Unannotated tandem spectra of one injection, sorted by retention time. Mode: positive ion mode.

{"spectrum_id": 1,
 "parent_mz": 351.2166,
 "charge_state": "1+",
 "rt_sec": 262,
 "peaks": [[79.0548, 158], [81.0704, 312], [85.0654, 195], [93.0703, 489], [95.0506, 193], [95.0860, 355], [97.0653, 162], [99.0444, 252], [99.0808, 204], [105.0702, 179], [107.0858, 759], [109.0664, 220], [109.1014, 209], [111.0820, 201], [119.0872, 226], [121.1028, 283], [123.0806, 249], [125.0962, 250], [133.1029, 227], [135.0806, 168], [135.1167, 174], [139.1136, 184], [145.1012, 166], [147.1168, 201], [149.0961, 236], [151.1116, 186], [153.0909, 170], [159.1190, 191], [167.1066, 1000], [173.1349, 285], [243.2105, 369], [287.2002, 984], [288.2036, 292], [305.2105, 162], [333.2055, 546], [351.2204, 757]]}

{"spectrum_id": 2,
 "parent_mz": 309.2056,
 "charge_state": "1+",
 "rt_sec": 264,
 "peaks": [[81.0704, 423], [85.0653, 299], [93.0703, 543], [95.0496, 287], [95.0860, 531], [97.0652, 316], [99.0445, 1000], [99.0809, 472], [105.0702, 306], [107.0858, 585], [109.0663, 438], [109.1015, 402], [111.0820, 305], [119.0871, 368], [121.1013, 382], [123.0806, 544], [125.0599, 263], [125.0962, 487], [127.1119, 412], [131.0857, 246], [133.1029, 424], [135.0805, 307], [137.0962, 340], [149.0959, 309], [151.1117, 340], [155.1067, 362], [163.1137, 376], [165.0933, 254], [193.1225, 276], [205.1221, 679], [223.1329, 486], [273.1892, 295], [275.2051, 284], [291.1945, 919], [293.2154, 279], [309.2095, 511]]}

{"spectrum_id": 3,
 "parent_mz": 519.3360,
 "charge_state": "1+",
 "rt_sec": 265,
 "peaks": [[81.0705, 67], [83.0496, 44], [85.0654, 42], [93.0704, 80], [95.0496, 44], [95.0860, 82], [97.0651, 54], [97.1016, 49], [99.0444, 77], [104.1074, 40], [105.0704, 39], [107.0858, 98], [109.0650, 67], [109.1015, 70], [111.0808, 50], [119.0857, 51], [121.1014, 48], [123.0807, 70], [125.0961, 110], [133.1012, 44], [135.0807, 47], [137.0598, 41], [143.1066, 41], [145.1012, 42], [149.0960, 46], [151.0754, 45], [151.1118, 41], [153.0908, 42], [159.1165, 49], [161.0957, 45], [163.1117, 45], [184.0732, 73], [227.1303, 41], [461.2948, 59], [503.3369, 45], [519.3354, 1000]]}

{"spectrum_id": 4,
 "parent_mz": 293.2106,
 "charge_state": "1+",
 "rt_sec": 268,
 "peaks": [[81.0704, 606], [83.0861, 446], [93.0703, 935], [95.0506, 463], [95.0860, 812], [97.0653, 409], [97.1015, 329], [99.0445, 644], [99.0808, 529], [105.0714, 471], [107.0858, 1000], [109.0651, 560], [109.1014, 611], [111.0820, 536], [119.0858, 536], [121.1013, 627], [123.0434, 510], [123.0806, 634], [125.0962, 895], [127.1118, 497], [133.1012, 472], [135.0804, 387], [135.1168, 565], [137.0978, 442], [145.1010, 358], [147.1169, 426], [149.0960, 389], [149.1324, 336], [151.1116, 699], [159.1190, 413], [165.0906, 365], [179.1067, 292], [245.0694, 293], [275.2050, 498], [277.1846, 388], [277.2206, 543]]}

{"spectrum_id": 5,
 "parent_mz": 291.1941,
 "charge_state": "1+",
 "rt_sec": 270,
 "peaks": [[79.0555, 348], [81.0704, 743], [83.0496, 318], [83.0860, 323], [85.0653, 352], [93.0703, 778], [95.0495, 467], [95.0859, 687], [99.0443, 522], [99.0807, 537], [105.0702, 461], [107.0858, 1000], [109.0650, 652], [109.1015, 563], [111.0820, 365], [119.0856, 602], [121.1013, 634], [123.0806, 648], [125.0962, 625], [127.1120, 403], [131.0855, 347], [133.1011, 691], [135.0804, 868], [135.1169, 412], [137.0963, 415], [145.1011, 554], [147.1168, 586], [149.0960, 618], [151.1118, 621], [157.1010, 315], [159.1170, 407], [163.1138, 557], [175.1117, 375], [233.1534, 554], [273.1848, 629], [275.2049, 908]]}

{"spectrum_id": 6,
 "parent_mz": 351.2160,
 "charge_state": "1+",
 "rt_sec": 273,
 "peaks": [[81.0704, 241], [83.0496, 94], [85.0654, 108], [91.0557, 89], [93.0713, 271], [95.0497, 152], [95.0860, 293], [97.0653, 104], [99.0444, 155], [99.0808, 250], [105.0704, 141], [107.0858, 300], [109.0652, 157], [109.1015, 192], [111.0807, 158], [119.0858, 183], [121.1028, 165], [123.0806, 200], [125.0962, 213], [133.1012, 166], [135.0806, 113], [135.1187, 112], [137.0614, 117], [137.0961, 107], [145.1011, 107], [147.1168, 130], [149.0961, 100], [151.1115, 133], [155.0722, 127], [163.1116, 135], [167.1065, 224], [181.1220, 135], [287.2046, 100], [291.1931, 114], [333.2116, 158], [351.2143, 1000]]}

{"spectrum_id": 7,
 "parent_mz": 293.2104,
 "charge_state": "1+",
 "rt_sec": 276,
 "peaks": [[79.0548, 300], [81.0704, 453], [83.0861, 215], [85.0653, 225], [91.0547, 209], [93.0702, 425], [95.0496, 412], [95.0859, 442], [99.0444, 298], [99.0807, 293], [105.0702, 329], [107.0495, 296], [107.0858, 705], [109.0651, 276], [109.1014, 434], [119.0857, 416], [121.1013, 458], [123.0806, 325], [125.0962, 600], [131.0871, 243], [133.1012, 438], [135.0821, 255], [135.1167, 262], [137.0960, 359], [145.1011, 266], [147.1167, 345], [149.0960, 575], [151.1117, 470], [159.1166, 259], [163.1116, 295], [177.1636, 224], [195.1015, 261], [275.2002, 1000], [276.2036, 292], [277.1841, 242], [277.2201, 223]]}

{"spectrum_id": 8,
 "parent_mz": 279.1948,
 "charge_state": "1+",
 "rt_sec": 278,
 "peaks": [[81.0704, 721], [83.0861, 271], [91.0548, 225], [93.0703, 611], [95.0859, 1000], [97.0652, 365], [99.0809, 327], [105.0702, 427], [107.0858, 596], [109.0650, 476], [109.1014, 639], [111.0807, 296], [111.1170, 552], [119.0856, 374], [121.1013, 578], [123.0806, 294], [123.1169, 264], [125.0598, 904], [127.1117, 419], [133.0647, 239], [133.1012, 365], [135.0803, 227], [135.1167, 413], [137.0962, 307], [139.1114, 224], [145.1012, 222], [147.1165, 285], [149.0232, 313], [149.0959, 223], [149.1325, 375], [151.1117, 260], [163.1116, 245], [165.0911, 365], [183.1014, 327], [195.1013, 260], [261.1886, 397]]}

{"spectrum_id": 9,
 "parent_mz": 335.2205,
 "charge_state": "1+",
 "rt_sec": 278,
 "peaks": [[81.0705, 211], [85.0653, 168], [93.0703, 240], [95.0495, 110], [95.0860, 274], [97.0651, 101], [99.0443, 128], [99.0809, 147], [105.0702, 141], [107.0859, 290], [109.0650, 161], [109.1015, 209], [111.0807, 132], [119.0857, 171], [121.1014, 234], [123.0806, 229], [123.1172, 97], [125.0963, 314], [133.1013, 182], [135.0804, 127], [135.1166, 121], [137.0964, 106], [145.1012, 119], [147.1168, 142], [149.0960, 160], [151.1116, 242], [159.1168, 139], [163.1115, 124], [167.1067, 122], [173.1346, 130], [179.1068, 101], [209.1200, 113], [289.2152, 96], [299.2051, 97], [317.2105, 198], [335.2190, 1000]]}

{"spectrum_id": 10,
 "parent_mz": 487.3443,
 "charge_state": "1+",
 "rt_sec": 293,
 "peaks": [[81.0705, 891], [83.0862, 422], [93.0704, 883], [95.0496, 378], [95.0860, 921], [97.0653, 301], [97.1016, 391], [99.0446, 388], [105.0703, 446], [107.0858, 1000], [109.0652, 499], [109.1015, 852], [111.0809, 386], [119.0858, 564], [121.1012, 660], [123.0806, 431], [123.1170, 323], [125.0963, 827], [127.1120, 364], [133.1012, 579], [135.0806, 514], [135.1169, 393], [137.1324, 427], [145.1014, 420], [147.1171, 430], [149.0960, 452], [153.0930, 303], [157.1032, 299], [159.1168, 477], [163.1113, 404], [287.1637, 371], [445.2772, 362], [447.3457, 331], [451.3205, 595], [469.3316, 922], [470.3359, 409]]}

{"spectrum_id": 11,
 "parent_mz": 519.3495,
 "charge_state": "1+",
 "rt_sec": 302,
 "peaks": [[86.0969, 17], [124.9998, 9], [184.0732, 184], [185.0767, 6], [519.3500, 1000]]}

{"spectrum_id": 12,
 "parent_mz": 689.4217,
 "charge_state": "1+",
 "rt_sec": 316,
 "peaks": [[81.0704, 584], [83.0861, 576], [87.0446, 360], [89.0602, 970], [93.0703, 548], [95.0860, 905], [97.1016, 716], [105.0702, 351], [107.0858, 1000], [109.0651, 308], [109.1014, 861], [111.0808, 391], [119.0857, 495], [121.1014, 593], [123.0805, 376], [123.1170, 352], [125.0962, 977], [133.0874, 597], [133.1027, 497], [135.0804, 341], [135.1167, 396], [137.1324, 416], [145.1012, 376], [147.1169, 397], [149.0961, 533], [151.1117, 321], [153.0908, 307], [155.1429, 313], [159.1166, 442], [163.1116, 402], [184.0733, 830], [189.1145, 701], [227.1307, 720], [257.1571, 363], [465.2994, 386], [483.3106, 422]]}

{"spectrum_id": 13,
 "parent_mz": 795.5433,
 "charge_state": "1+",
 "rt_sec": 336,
 "peaks": [[79.0547, 6], [81.0704, 15], [83.0503, 6], [83.0858, 8], [85.0661, 6], [89.0602, 12], [93.0702, 12], [95.0495, 7], [95.0859, 20], [97.0651, 8], [97.1016, 8], [105.0702, 8], [107.0869, 15], [109.0661, 6], [109.1014, 18], [111.0807, 6], [119.0870, 10], [121.1013, 12], [123.0805, 8], [123.1169, 6], [125.0960, 13], [133.1012, 11], [135.0807, 8], [135.1169, 9], [137.0976, 6], [137.1342, 6], [145.1010, 8], [149.0980, 8], [151.1116, 10], [159.1165, 7], [163.1118, 7], [184.0731, 8], [189.1139, 6], [227.1277, 11], [399.3093, 6], [795.5430, 1000]]}

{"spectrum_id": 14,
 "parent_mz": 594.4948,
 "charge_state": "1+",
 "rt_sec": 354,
 "peaks": [[81.0714, 32], [85.1027, 29], [87.0456, 34], [89.0612, 89], [95.0872, 48], [107.0872, 26], [109.1029, 25], [121.1031, 20], [133.0878, 53], [143.1089, 46], [145.1244, 1000], [146.1279, 100], [159.1194, 22], [297.2844, 352], [447.3465, 103], [448.3604, 23]]}

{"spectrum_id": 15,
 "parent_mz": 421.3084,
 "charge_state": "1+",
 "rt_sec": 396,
 "peaks": [[81.0706, 7], [83.0866, 13], [85.0768, 9], [87.0452, 16], [89.0602, 68], [95.0865, 10], [97.1021, 6], [109.1023, 10], [133.0876, 30], [146.9826, 15], [149.0251, 9], [151.0989, 8], [152.9959, 15], [162.9807, 25], [180.9897, 143], [195.1239, 12], [237.0557, 12], [309.1834, 58], [310.1930, 16], [321.1482, 14], [365.2478, 203], [366.2513, 74], [376.3719, 7], [421.3093, 1000]]}

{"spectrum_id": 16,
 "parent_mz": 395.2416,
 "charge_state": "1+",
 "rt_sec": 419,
 "peaks": [[77.0970, 33], [83.0861, 29], [85.0774, 51], [85.1026, 33], [89.0605, 94], [90.9776, 130], [98.1279, 38], [110.0722, 51], [133.0870, 50], [158.9652, 72], [173.0126, 49], [185.0119, 32], [195.1240, 55], [219.1149, 35], [239.1519, 46], [245.1284, 38], [249.1735, 42], [292.9027, 36], [303.2344, 135], [331.1815, 50], [349.2336, 399], [350.2416, 62], [395.2412, 1000]]}

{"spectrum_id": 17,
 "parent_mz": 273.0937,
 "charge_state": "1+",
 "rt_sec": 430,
 "peaks": [[89.0604, 22], [95.0611, 23], [97.0772, 31], [98.0727, 23], [109.0768, 40], [109.1023, 35], [110.0728, 28], [111.0814, 32], [111.0923, 21], [112.0883, 27], [122.0723, 18], [124.0876, 20], [126.1043, 18], [135.0815, 29], [137.0832, 30], [146.9993, 29], [148.0876, 23], [149.0837, 31], [149.0968, 19], [150.1024, 136], [163.0998, 29], [163.1132, 25], [165.0104, 96], [167.0078, 49], [174.0088, 134], [175.0992, 24], [176.0086, 82], [188.0943, 22], [189.1152, 18], [201.1662, 31], [203.1450, 30], [204.1275, 21], [230.1421, 28], [232.0721, 74], [233.0787, 57], [273.0941, 1000]]}

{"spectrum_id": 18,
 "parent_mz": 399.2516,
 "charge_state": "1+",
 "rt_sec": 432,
 "peaks": [[83.0869, 273], [84.0440, 28], [85.0772, 36], [85.1023, 45], [89.0609, 72], [90.9779, 62], [98.9850, 60], [101.0611, 72], [101.0976, 338], [111.0455, 74], [125.0010, 67], [129.0559, 80], [138.9400, 31], [143.0025, 33], [143.0123, 171], [147.0665, 78], [172.1347, 53], [199.0728, 1000], [200.0788, 55], [201.1149, 131], [284.2609, 46], [299.1620, 360], [399.2535, 187]]}

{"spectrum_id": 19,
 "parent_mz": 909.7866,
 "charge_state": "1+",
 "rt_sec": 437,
 "peaks": [[81.0710, 39], [83.0865, 32], [93.0707, 33], [95.0867, 50], [109.1019, 41], [115.0763, 33], [117.0927, 35], [120.0615, 31], [121.1019, 34], [145.1245, 25], [247.9619, 31], [326.1562, 28], [566.9305, 33], [567.8023, 32], [605.5557, 33], [606.5646, 38], [611.5100, 39], [627.5421, 50], [628.5400, 43], [750.2915, 33], [838.0837, 31], [909.7810, 1000]]}

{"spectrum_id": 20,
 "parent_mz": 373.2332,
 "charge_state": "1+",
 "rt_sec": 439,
 "peaks": [[90.9771, 647], [165.9095, 31], [176.1268, 32], [327.1920, 51], [327.2268, 1000], [328.2310, 225], [373.2354, 221]]}

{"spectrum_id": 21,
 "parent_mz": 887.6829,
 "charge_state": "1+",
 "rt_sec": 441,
 "peaks": [[79.0110, 23], [101.0606, 38], [115.0772, 34], [117.0924, 38], [236.7908, 27], [309.0841, 27], [398.8784, 35], [407.1574, 31], [623.5309, 28], [887.6831, 1000]]}

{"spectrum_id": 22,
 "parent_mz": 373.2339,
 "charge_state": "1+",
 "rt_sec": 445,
 "peaks": [[80.9488, 57], [90.9771, 630], [126.9168, 30], [133.9376, 31], [327.1919, 72], [327.2265, 1000], [328.2296, 365], [373.2375, 302]]}

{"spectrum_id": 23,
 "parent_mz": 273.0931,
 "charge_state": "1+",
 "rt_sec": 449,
 "peaks": [[80.9491, 16], [83.0615, 26], [97.0660, 29], [97.0770, 19], [109.0775, 33], [110.0726, 63], [112.0881, 78], [122.0726, 26], [123.0816, 23], [124.0879, 27], [126.1037, 18], [134.0356, 15], [135.0683, 19], [136.0874, 34], [137.0838, 20], [148.0884, 27], [149.0830, 46], [150.0790, 16], [150.1042, 100], [151.0993, 32], [163.0987, 30], [165.0103, 66], [165.1142, 20], [174.0115, 65], [176.1192, 20], [177.1143, 19], [188.0944, 18], [191.1306, 22], [201.1658, 25], [230.1430, 16], [231.1389, 23], [233.0775, 31], [243.1660, 15], [256.2657, 18], [257.1554, 19], [273.0942, 1000]]}

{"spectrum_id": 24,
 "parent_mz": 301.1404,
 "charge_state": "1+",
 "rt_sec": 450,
 "peaks": [[89.0246, 209], [89.0608, 54], [109.0771, 55], [112.0880, 63], [119.1610, 46], [122.0725, 50], [124.0876, 78], [136.0883, 56], [137.0836, 59], [150.1045, 52], [151.0984, 59], [240.2315, 1000], [241.2396, 249], [257.7816, 50], [261.0735, 82]]}

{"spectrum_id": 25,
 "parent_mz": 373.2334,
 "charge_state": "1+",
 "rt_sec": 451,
 "peaks": [[90.9770, 692], [272.1460, 29], [316.1501, 31], [327.2265, 1000], [328.2308, 229]]}

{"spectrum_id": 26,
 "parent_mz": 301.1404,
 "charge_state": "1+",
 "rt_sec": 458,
 "peaks": [[89.0245, 175], [109.0771, 72], [110.0727, 65], [111.0804, 60], [112.0880, 83], [113.0604, 45], [124.0882, 52], [130.0803, 52], [135.0676, 52], [149.0841, 67], [151.0991, 49], [164.1188, 58], [169.8770, 44], [175.0995, 68], [176.0955, 50], [240.2318, 1000], [241.2385, 80], [261.1863, 50], [271.8840, 51]]}

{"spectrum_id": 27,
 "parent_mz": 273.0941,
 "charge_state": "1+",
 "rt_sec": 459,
 "peaks": [[80.9488, 21], [88.0766, 26], [97.0769, 21], [109.0773, 37], [110.0724, 32], [111.0813, 23], [112.0881, 37], [122.0723, 49], [123.0930, 21], [124.0882, 25], [136.0874, 26], [137.0831, 34], [146.9991, 20], [148.0878, 58], [149.0834, 60], [150.1046, 123], [151.0993, 20], [161.0834, 24], [162.1036, 18], [163.0997, 28], [165.0106, 98], [165.1153, 23], [174.0105, 34], [176.0082, 30], [176.0950, 19], [188.0943, 23], [190.1090, 44], [201.1660, 20], [202.1111, 23], [216.1276, 20], [228.1276, 19], [230.1427, 30], [232.0712, 27], [233.0791, 91], [257.1537, 29], [273.0939, 1000]]}

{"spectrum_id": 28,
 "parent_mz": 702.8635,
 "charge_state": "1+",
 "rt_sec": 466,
 "peaks": [[90.9771, 381], [158.9640, 496], [226.9513, 1000], [227.9548, 39], [294.9385, 69], [362.9259, 172], [430.9140, 51]]}

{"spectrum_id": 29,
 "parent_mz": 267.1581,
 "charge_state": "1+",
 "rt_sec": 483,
 "peaks": [[81.0708, 37], [84.9608, 70], [85.0658, 33], [93.0712, 45], [95.0864, 48], [97.0660, 56], [99.0454, 141], [105.0349, 31], [109.0658, 50], [123.0813, 30], [135.0816, 45], [136.0632, 42], [137.0969, 34], [149.0979, 33], [173.0975, 42], [189.1283, 36], [191.1095, 37], [192.9136, 179], [202.8977, 49], [209.1187, 48], [210.9232, 49], [215.0263, 34], [215.8960, 33], [216.8909, 548], [220.8869, 65], [220.9058, 446], [221.9084, 64], [231.1420, 61], [234.9013, 282], [238.9185, 55], [243.8910, 41], [244.8860, 1000], [245.0497, 47], [245.8873, 87], [249.1521, 130], [267.1608, 386]]}

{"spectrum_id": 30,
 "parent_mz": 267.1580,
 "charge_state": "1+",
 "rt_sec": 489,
 "peaks": [[81.0710, 47], [84.9606, 45], [89.0608, 36], [95.0867, 49], [99.0452, 138], [107.0868, 40], [109.0658, 56], [109.1023, 34], [111.1233, 31], [121.1021, 38], [123.0815, 106], [133.1022, 32], [137.0741, 32], [144.8766, 38], [149.0967, 40], [188.8984, 51], [191.1080, 37], [197.0145, 42], [209.1196, 121], [210.9233, 41], [216.8908, 491], [217.8920, 40], [220.9093, 193], [231.1400, 70], [234.9011, 301], [238.9190, 47], [243.8923, 43], [244.8856, 1000], [245.8903, 134], [248.9030, 37], [249.1523, 136], [251.1293, 32], [262.8969, 37], [267.1565, 568]]}

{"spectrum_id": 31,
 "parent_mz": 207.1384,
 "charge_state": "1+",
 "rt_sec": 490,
 "peaks": [[84.9602, 1000], [91.0551, 55], [93.0711, 155], [95.0866, 84], [99.0449, 66], [102.9716, 229], [105.0350, 192], [105.0711, 68], [107.0617, 70], [107.0865, 81], [109.0661, 136], [121.0660, 138], [121.1026, 72], [123.0819, 210], [125.9880, 182], [133.1019, 117], [137.0971, 78], [143.9971, 400], [145.1025, 66], [147.0450, 56], [148.0878, 125], [149.0611, 419], [149.0724, 221], [149.0962, 303], [151.0765, 54], [151.1131, 59], [165.1151, 79], [165.1281, 60], [167.9785, 61], [177.0549, 247], [184.9708, 131], [185.9304, 183], [191.0731, 150], [197.0126, 63], [203.9381, 641], [207.1387, 265]]}

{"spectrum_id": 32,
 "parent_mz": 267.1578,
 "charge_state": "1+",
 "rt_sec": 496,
 "peaks": [[81.0707, 42], [84.9607, 43], [95.0503, 42], [95.0864, 60], [99.0453, 164], [101.0602, 37], [107.0863, 43], [109.0659, 72], [109.1024, 35], [125.0609, 58], [147.0811, 34], [191.1090, 64], [192.9120, 68], [197.0136, 40], [209.1198, 171], [210.9234, 42], [216.8907, 653], [217.8942, 52], [220.9094, 193], [231.1406, 59], [234.9014, 370], [243.8919, 71], [244.8858, 1000], [245.0485, 52], [245.8900, 76], [249.1513, 86], [267.1563, 638]]}

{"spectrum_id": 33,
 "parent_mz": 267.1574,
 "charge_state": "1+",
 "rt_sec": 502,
 "peaks": [[84.9606, 42], [85.0658, 39], [91.9265, 28], [95.0866, 72], [97.1024, 41], [99.0453, 136], [109.0660, 65], [111.0815, 33], [125.8716, 32], [133.1025, 35], [134.1643, 30], [167.1077, 50], [171.1185, 44], [173.0983, 43], [188.8979, 34], [192.9128, 46], [209.1186, 55], [215.8972, 40], [216.8906, 540], [220.9087, 133], [226.8775, 41], [231.1411, 45], [233.9082, 41], [234.9010, 319], [243.8904, 46], [244.8855, 1000], [245.8907, 144], [248.9034, 67], [249.1513, 71], [267.1562, 469]]}

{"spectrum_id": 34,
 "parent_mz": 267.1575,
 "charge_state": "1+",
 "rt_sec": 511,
 "peaks": [[80.9224, 34], [83.0867, 40], [84.9608, 67], [85.0658, 42], [89.0609, 46], [95.0503, 71], [95.0866, 53], [99.0456, 183], [109.0661, 56], [110.9443, 37], [123.0813, 48], [127.0763, 62], [136.0622, 41], [137.0973, 44], [149.0975, 53], [163.8981, 36], [167.1080, 41], [173.0981, 51], [188.8969, 46], [191.1087, 68], [192.9125, 46], [197.0144, 59], [206.9090, 50], [209.1196, 68], [216.8905, 552], [220.9083, 54], [234.9016, 427], [244.8858, 1000], [245.8892, 156], [248.9022, 128], [267.1608, 569]]}

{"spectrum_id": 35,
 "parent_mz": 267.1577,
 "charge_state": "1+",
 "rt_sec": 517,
 "peaks": [[93.0712, 44], [95.0867, 61], [99.0455, 170], [107.0871, 51], [123.0821, 53], [125.0603, 57], [131.0874, 43], [136.0633, 44], [139.0779, 39], [149.0974, 54], [186.9052, 43], [187.8033, 42], [189.1304, 39], [191.1090, 56], [192.9133, 39], [209.1189, 84], [216.8910, 513], [220.9075, 54], [234.9014, 376], [243.8923, 73], [244.8859, 1000], [245.0517, 39], [245.8894, 53], [249.1499, 68], [251.1309, 51], [267.1569, 685]]}

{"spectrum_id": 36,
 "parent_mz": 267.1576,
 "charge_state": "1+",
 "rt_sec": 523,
 "peaks": [[81.0708, 63], [84.9607, 46], [89.0609, 55], [95.0863, 77], [98.1218, 48], [99.0449, 96], [107.0862, 66], [109.0657, 65], [119.0869, 51], [127.0770, 57], [127.1142, 44], [136.0629, 67], [173.0974, 50], [192.9128, 63], [197.0129, 74], [209.1197, 195], [210.1232, 71], [216.8913, 630], [217.8945, 59], [220.9084, 88], [222.7553, 51], [231.1405, 82], [234.9052, 238], [238.9178, 44], [244.8856, 1000], [245.0499, 102], [245.8929, 68], [249.1510, 185], [251.1326, 47], [267.1560, 915]]}

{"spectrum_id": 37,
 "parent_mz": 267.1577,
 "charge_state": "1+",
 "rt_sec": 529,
 "peaks": [[89.0611, 73], [95.0865, 66], [99.0456, 208], [107.0869, 71], [109.0659, 54], [151.0760, 52], [167.1072, 72], [189.1295, 65], [197.0141, 72], [203.0226, 60], [209.1191, 97], [216.8905, 653], [217.8940, 52], [220.9086, 96], [234.9013, 342], [243.8910, 65], [244.8860, 973], [249.1507, 110], [267.1566, 1000]]}

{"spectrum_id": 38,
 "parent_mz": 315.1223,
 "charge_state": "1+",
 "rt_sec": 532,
 "peaks": [[105.0352, 203], [149.0620, 1000], [150.0653, 122]]}

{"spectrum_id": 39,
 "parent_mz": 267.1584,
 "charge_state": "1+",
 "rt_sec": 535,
 "peaks": [[81.0710, 90], [84.9604, 52], [93.0709, 54], [95.0505, 43], [95.0866, 186], [99.0453, 94], [107.0868, 88], [109.0659, 93], [125.0607, 50], [141.0914, 52], [145.1022, 59], [149.0978, 60], [167.1084, 64], [205.1232, 66], [209.1199, 99], [216.8906, 566], [217.8637, 54], [220.9079, 93], [231.1422, 59], [234.9055, 298], [243.8920, 63], [244.8854, 1000], [249.1518, 63], [251.1285, 62], [267.1563, 916]]}

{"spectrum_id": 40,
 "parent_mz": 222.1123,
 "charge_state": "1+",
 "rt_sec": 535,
 "peaks": [[89.0608, 80], [91.0556, 88], [99.0452, 83], [107.0869, 45], [109.0664, 47], [109.1024, 56], [113.9640, 282], [114.9495, 49], [119.0493, 324], [120.0539, 44], [121.1027, 51], [123.0817, 53], [131.9757, 44], [135.0454, 72], [137.0613, 46], [137.0974, 59], [137.9648, 67], [141.9604, 246], [155.9745, 933], [156.9829, 343], [159.9475, 57], [159.9691, 309], [163.0409, 85], [163.0761, 70], [163.1138, 43], [174.9952, 218], [177.9588, 596], [178.1229, 376], [179.1278, 54], [182.9632, 49], [184.0742, 54], [199.9990, 52], [200.9721, 1000], [205.1244, 53], [218.2159, 48], [222.1160, 763]]}

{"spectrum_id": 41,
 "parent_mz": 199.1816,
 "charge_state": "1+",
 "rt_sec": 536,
 "peaks": [[81.0710, 42], [83.0867, 78], [88.9691, 153], [90.9487, 42], [93.0711, 44], [95.0504, 119], [95.0862, 49], [97.0660, 43], [97.1023, 44], [100.0760, 250], [106.9929, 40], [107.0868, 81], [109.1020, 40], [113.9652, 94], [114.9726, 67], [123.0454, 44], [125.0039, 80], [125.9626, 112], [128.9509, 1000], [131.9758, 91], [135.0818, 42], [135.9454, 301], [140.0467, 254], [146.9612, 645], [153.9581, 235], [155.0711, 59], [155.9747, 180], [158.0047, 44], [158.9614, 364], [176.9734, 97], [176.9845, 93], [177.9565, 185], [181.0890, 83], [194.9432, 265], [195.9453, 45], [199.1808, 326]]}

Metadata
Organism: Homo sapiens
Instrument: Q Exactive
Preparation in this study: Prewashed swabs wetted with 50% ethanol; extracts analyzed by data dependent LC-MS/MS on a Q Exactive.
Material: skin and surface swab
Extract: 50% ethanol swab
Dataset: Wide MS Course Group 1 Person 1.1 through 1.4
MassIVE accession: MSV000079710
